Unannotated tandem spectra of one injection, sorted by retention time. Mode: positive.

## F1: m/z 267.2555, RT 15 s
strong (>30%): 116.071 133.097 144.062 158.993 238.022
medium (5-30%): 110.071 115.084 122.072 144.977 146.062 147.081 156.078 174.984 182.970 187.051 189.046 197.052 214.045 221.965 229.909 235.063 242.101

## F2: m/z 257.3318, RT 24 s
strong (>30%): 117.096 125.098 129.093 130.053 142.971 165.119 199.090 208.052 214.123 215.023 215.196 235.124 238.240 239.155 255.021 255.081 255.129 255.164
medium (5-30%): 149.129 212.858 212.913 241.034

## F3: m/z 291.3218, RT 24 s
strong (>30%): 160.059 160.133 273.210
medium (5-30%): 89.040 102.090 114.060 132.063 132.101 136.164 142.052 161.135 166.085 181.074 197.059 199.070 216.921 221.085 246.098 247.064 254.138 256.138 289.084

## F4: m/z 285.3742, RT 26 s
strong (>30%): 114.090 115.085 120.077 137.092 163.146 166.090 190.086 195.098 197.132 205.197 209.184 222.074 223.196 225.115 226.098 231.038 247.236 248.232 249.252 269.145 283.124 283.151

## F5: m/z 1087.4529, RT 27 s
strong (>30%): 120.082 354.434 555.018 638.987 922.009 923.019
medium (5-30%): 149.061 166.086 299.929 325.063 365.103 538.072 609.926 631.035 637.906 771.621 789.986 815.063 895.038 921.658 923.139 932.090

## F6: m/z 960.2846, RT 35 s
strong (>30%): 339.103 413.144 460.149 477.924 494.942 565.197 578.032 579.171 655.095 671.694 730.135 753.525 757.019 758.158 769.117 786.932 809.769 829.473 832.008 835.806 847.113 958.006

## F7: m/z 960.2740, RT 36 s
strong (>30%): 117.077 231.081 249.058 365.127 466.169 500.922 567.019 608.553 652.388 677.109 680.105 682.130 722.396 768.525 779.964 800.931 804.578 855.985 866.015 870.888 920.054 958.237

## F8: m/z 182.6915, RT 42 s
strong (>30%): 76.091 97.967 119.075 127.071 131.070 140.022 141.954 142.962 156.073 159.968 163.938 165.053 167.071 181.068 181.109

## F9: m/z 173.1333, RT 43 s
strong (>30%): 115.941 128.020 130.033 139.031 146.997 150.013 152.962 153.087 156.957 158.000
medium (5-30%): 168.864

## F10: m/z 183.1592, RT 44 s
strong (>30%): 102.959 141.957 143.955 181.085
medium (5-30%): 97.010 97.966 124.075 125.865 125.986 132.004 134.076 135.970 137.961 139.980 143.019 143.074 161.044 165.056 167.064 167.105

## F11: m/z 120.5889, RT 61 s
strong (>30%): 97.967 102.014 102.032 118.938

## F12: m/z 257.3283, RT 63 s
strong (>30%): 99.059 114.023 123.112 125.090 133.089 136.076 138.965 147.077 195.179 195.917 197.074 197.950 215.209 221.027 239.160 255.133 255.257

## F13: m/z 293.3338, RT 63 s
strong (>30%): 160.133 161.134 183.098 209.115
medium (5-30%): 112.112 142.126 143.124 149.026 171.139 173.034 203.055 220.158 231.977 234.104 235.044 235.128 237.035 250.965 251.094 280.270 291.112 291.227

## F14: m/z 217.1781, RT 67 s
strong (>30%): 159.106 160.099 168.022 169.988 175.997 179.059 179.981 186.923 198.000 198.045 199.068 199.939 202.185 215.089
medium (5-30%): 177.006

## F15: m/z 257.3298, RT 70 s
strong (>30%): 97.100 103.071 111.080 123.039 125.092 126.937 129.064 131.109 133.080 164.060 169.019 170.024 173.964 183.907 188.001 201.182 213.925 219.208 237.228 239.209 240.155 255.238

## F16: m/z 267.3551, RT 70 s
strong (>30%): 141.164 148.950 185.029 193.199 203.185 206.040 209.260 219.037 221.035 223.016 229.112 231.023 239.086 249.208
medium (5-30%): 223.135 258.097

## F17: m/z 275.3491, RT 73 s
strong (>30%): 118.964 119.048 205.991 213.980 235.035 257.242 258.247 273.096 273.205
medium (5-30%): 189.086 234.106 255.136

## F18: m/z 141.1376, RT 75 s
strong (>30%): 97.959 98.974 107.087 111.042 123.968 125.095 139.040

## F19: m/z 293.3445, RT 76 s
strong (>30%): 136.036 136.078 139.042 160.132 161.135 165.050 181.079 204.926 291.148
medium (5-30%): 95.050 123.041 135.114 140.102 142.125 143.057 160.088 178.087 182.092 230.067 235.063 273.215 275.226

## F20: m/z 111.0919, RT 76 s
strong (>30%): 89.504 98.511
medium (5-30%): 103.852

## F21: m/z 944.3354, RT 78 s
strong (>30%): 136.045 214.061 383.085 512.016 549.914 734.723 804.817 828.860 853.298
medium (5-30%): 391.162 506.139

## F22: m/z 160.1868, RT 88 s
strong (>30%): 97.061 97.965 98.966 106.991 115.055 115.960 137.988 139.959 141.029 141.091 141.956 142.088 142.107 142.943 146.095 158.058
medium (5-30%): 158.005

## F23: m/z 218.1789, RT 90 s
strong (>30%): 100.075 139.037 139.072 141.091 149.976 159.095 172.994 184.077 191.045 197.026
medium (5-30%): 178.000

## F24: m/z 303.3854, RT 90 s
strong (>30%): 137.055 151.048 173.156 176.937 195.095 207.054 229.944 240.962 285.279 286.283 301.171
medium (5-30%): 94.856 139.037 229.224 265.851 285.923 301.126

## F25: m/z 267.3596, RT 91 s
strong (>30%): 98.984 113.060 123.054 136.934 145.982 175.996 189.053 190.927 196.002 209.081 227.231 228.947 257.043 265.093 265.121 265.174
medium (5-30%): 161.051

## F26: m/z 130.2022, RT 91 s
strong (>30%): 113.963 115.082
medium (5-30%): 128.066

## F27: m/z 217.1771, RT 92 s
strong (>30%): 100.947 124.081 174.997 179.119 180.042 183.104 186.034

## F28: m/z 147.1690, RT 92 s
strong (>30%): 128.033 128.953 129.032 129.115 130.008 132.001
medium (5-30%): 137.020

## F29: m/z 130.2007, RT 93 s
strong (>30%): 111.044 113.960 114.099 114.933 115.951

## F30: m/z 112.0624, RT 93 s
strong (>30%): 78.995 94.021 95.009
medium (5-30%): 94.071

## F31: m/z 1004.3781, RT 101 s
strong (>30%): 374.844 773.032 782.816 827.701 862.691 900.841 902.167 906.014 944.006 944.073 944.997 953.757
medium (5-30%): 400.780 404.902 765.521 818.681 830.830 851.669 928.837 935.167 943.265 950.822

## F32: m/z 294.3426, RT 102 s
strong (>30%): 160.134
medium (5-30%): 121.083 123.041 124.045 139.037 139.066 141.110 149.052 159.864 198.095 201.009 204.887 233.096 235.038 237.010 243.943 274.209 275.218 278.101 279.037 292.120 292.161

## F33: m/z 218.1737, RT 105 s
strong (>30%): 144.078 165.094
medium (5-30%): 108.936 159.027 174.934 174.986 176.020 182.905 183.096
weak (<5%): 109.007

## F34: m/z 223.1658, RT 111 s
strong (>30%): 95.083 126.965 130.997 139.148 140.951 141.956 141.974 143.953 160.978 162.928 176.070 179.031 182.956 199.995 203.111 205.158 207.056
medium (5-30%): 206.908

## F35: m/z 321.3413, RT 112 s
strong (>30%): 97.065 158.975 170.044 173.073 185.029 186.124 210.060 225.270 229.016 237.077 281.235 299.192 303.146 304.092 319.139 319.224
medium (5-30%): 136.976 224.104 259.957 262.898 277.073 319.110

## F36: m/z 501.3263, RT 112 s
strong (>30%): 137.062 139.035 196.005 220.027 223.099 232.950 245.011 267.083 280.922 283.087 283.848 298.260 329.870 339.081 364.929 375.009 389.194 394.974 398.084 411.342 441.308 459.960

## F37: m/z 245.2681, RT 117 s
strong (>30%): 81.929 99.136 100.006 130.067 144.083 152.040 154.999 198.137 203.997 204.999 216.052 243.046 243.184
medium (5-30%): 100.991 207.264

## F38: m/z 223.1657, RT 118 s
strong (>30%): 93.900 101.946 112.026 115.077 131.006 137.092 154.984 160.963 164.032 177.115 194.943 198.064 205.190 217.966
medium (5-30%): 161.059 185.197

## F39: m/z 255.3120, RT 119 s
strong (>30%): 103.076 105.079 111.078 123.044 129.089 131.004 136.077 141.101 167.141 183.093 195.096 212.102 219.211 229.035 237.219 249.023 253.105 253.173
medium (5-30%): 163.892 178.909 246.055 253.131

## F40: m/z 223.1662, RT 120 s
strong (>30%): 94.961 113.997 116.971 136.014 143.956 148.046 158.043 162.114 171.155 177.012 180.053 183.962 189.129 205.021 206.197 207.084 207.155 221.080
medium (5-30%): 180.227 182.978 208.035 223.164

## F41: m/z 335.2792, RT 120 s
strong (>30%): 128.978 137.060 139.035 143.853 151.034 167.072 169.053 190.109 196.064 212.914 217.089 233.072 244.995 263.011 271.026 294.086 301.047 303.126 313.185 318.063
medium (5-30%): 219.747 278.935

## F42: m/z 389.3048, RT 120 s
strong (>30%): 147.074 150.059 154.902 194.091 201.123 207.021 221.026 238.228 259.016 267.022 311.908 345.161 350.978 353.013 355.005 360.061 375.103 381.935 387.168 387.227
medium (5-30%): 385.232 387.078

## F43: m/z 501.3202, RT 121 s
strong (>30%): 101.072 160.963 165.973 212.987 213.097 220.920 237.955 270.097 281.897 283.051 299.090 311.076 319.997 343.127 345.010 349.217 374.140 410.923 415.279 418.732 480.983 497.034

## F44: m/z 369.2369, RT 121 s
strong (>30%): 123.125 124.969 156.014 172.049 175.100 176.126 197.958 223.093 290.237 297.056 307.116 309.058 309.096 309.233 311.048 359.103
medium (5-30%): 284.177

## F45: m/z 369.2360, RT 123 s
strong (>30%): 107.045 120.078 124.967 137.057 145.018 167.046 167.072 171.100 223.090 236.108 252.094 304.062 312.992 333.161 353.140 367.136 367.187

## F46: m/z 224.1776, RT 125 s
strong (>30%): 97.969 131.002 135.930 137.058 140.978 141.955 153.011 155.061 156.009 165.017 174.025 182.988 183.043 183.139 184.999 198.975 202.120 205.118 206.040 206.989 207.144 209.073

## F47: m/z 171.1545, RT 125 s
strong (>30%): 102.012 111.004 112.114 117.092 124.126 128.092 130.968 132.002 141.053 152.004 153.958 155.100 162.015 168.972 169.051
medium (5-30%): 107.938 141.032

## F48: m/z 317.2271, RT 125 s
strong (>30%): 81.083 140.041 144.841 172.104 181.048 182.063 189.090 193.042 194.056 197.080 201.052 209.078 210.081 211.057 219.052 223.066 254.092 261.095 263.092 283.098 285.151 315.218

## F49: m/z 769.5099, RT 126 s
strong (>30%): 139.033 165.054 224.099 226.012 251.981 261.053 273.022 285.090 291.084 306.053 353.088 367.893 375.180 525.940 537.101 558.189 559.148 611.143 651.037 674.332 724.259 767.804

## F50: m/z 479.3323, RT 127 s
strong (>30%): 139.994 167.092 168.797 170.055 175.034 182.053 185.082 209.077 220.072 227.093 236.087 239.086 251.091 281.102 282.110 299.107 300.116 311.113 315.150 317.123 402.696 457.975

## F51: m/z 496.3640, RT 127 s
strong (>30%): 153.075 185.082 191.065 205.073 241.056 299.111 317.121 319.097 332.101 368.065 381.664
medium (5-30%): 133.048 134.106 153.052 154.057 154.111 155.061 184.832 227.096 261.086 283.155 347.133

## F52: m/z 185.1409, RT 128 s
strong (>30%): 99.041 101.028 109.070 111.046 113.962 123.066 125.058 125.981 139.036 141.956 146.096 153.051 154.059 169.079 183.059
medium (5-30%): 97.972 97.995 100.076 127.033 145.937 149.091 182.986

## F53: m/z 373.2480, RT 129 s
strong (>30%): 152.065 172.102 225.047 230.069 237.075 281.096 328.124 353.208 357.209
medium (5-30%): 286.277 291.071 327.735 340.200 368.420
weak (<5%): 259.009

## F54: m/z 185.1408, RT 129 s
strong (>30%): 95.049 97.965 114.093 119.086 125.057 128.956 139.038 141.957 142.029 142.057 143.956 153.054 154.060 155.083 159.968 165.051 165.090 166.093 169.050 170.061 183.061 183.102

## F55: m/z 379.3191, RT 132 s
strong (>30%): 129.073 181.056 182.075 209.047 221.009 232.071 293.173 319.282 321.244 332.123 338.188 344.175 346.760 377.137
medium (5-30%): 218.858 307.210

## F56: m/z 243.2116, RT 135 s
strong (>30%): 132.100 149.096 181.077 193.020 196.131 196.851 197.125 200.179 223.084 225.128 241.109 241.138 241.220
medium (5-30%): 100.086 112.019 175.997 193.070 200.103 207.141 211.131 221.903 234.987

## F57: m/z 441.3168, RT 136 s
strong (>30%): 99.039 102.953 153.053 155.039 168.074 221.095 250.133 251.113 276.068 303.123 305.028 305.083 319.830 345.169 359.020 367.122 373.132 378.366 396.194 403.827 433.879 439.203

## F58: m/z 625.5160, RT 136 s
strong (>30%): 194.055 236.907 239.951 278.035 278.098 282.118 293.098 298.058 323.151 383.162 384.132 387.215 400.188 408.177 414.201 423.182 441.238 491.266 506.111 507.285 593.194 622.503

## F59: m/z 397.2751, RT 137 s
strong (>30%): 97.034 104.105 130.056 155.118 167.066 185.081 189.117 198.078 219.037 234.079 251.974 263.057 281.086 335.089 345.127 348.192 351.117 352.109 363.135 369.119 389.011 395.170

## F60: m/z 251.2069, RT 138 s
strong (>30%): 121.041 154.989 160.873 163.109 165.993 173.058 177.065 183.854 195.201 204.074 214.033 214.905 217.107 217.148 225.908 229.073 234.798 238.010

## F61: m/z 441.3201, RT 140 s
strong (>30%): 123.112 133.085 136.925 151.039 156.125 178.096 185.032 198.086 208.061 225.113 285.006 303.084 315.142 369.042 376.078 385.982 396.950 398.951 406.262 409.194 415.229 439.221

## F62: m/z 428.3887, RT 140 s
strong (>30%): 411.220 412.229
medium (5-30%): 129.050 151.075 210.999 241.133 242.149 247.118 261.133 276.015 303.087 309.180 314.017 344.097 350.199 356.096 359.091 411.298 414.216 423.186 425.116 426.229

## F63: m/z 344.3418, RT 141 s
strong (>30%): 110.036 125.056 127.069 129.098 133.085 141.065 153.050 177.109 185.083 195.126 247.118 283.255 284.126 327.205 327.252 328.200 341.254
medium (5-30%): 123.013 136.004 149.062 282.178 311.129

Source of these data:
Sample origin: Homo sapiens
Mass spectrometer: maXis
Material: skin swab
Clinical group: healthy
Method: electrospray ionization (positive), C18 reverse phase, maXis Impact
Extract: ethanol-water (1:1)
Study: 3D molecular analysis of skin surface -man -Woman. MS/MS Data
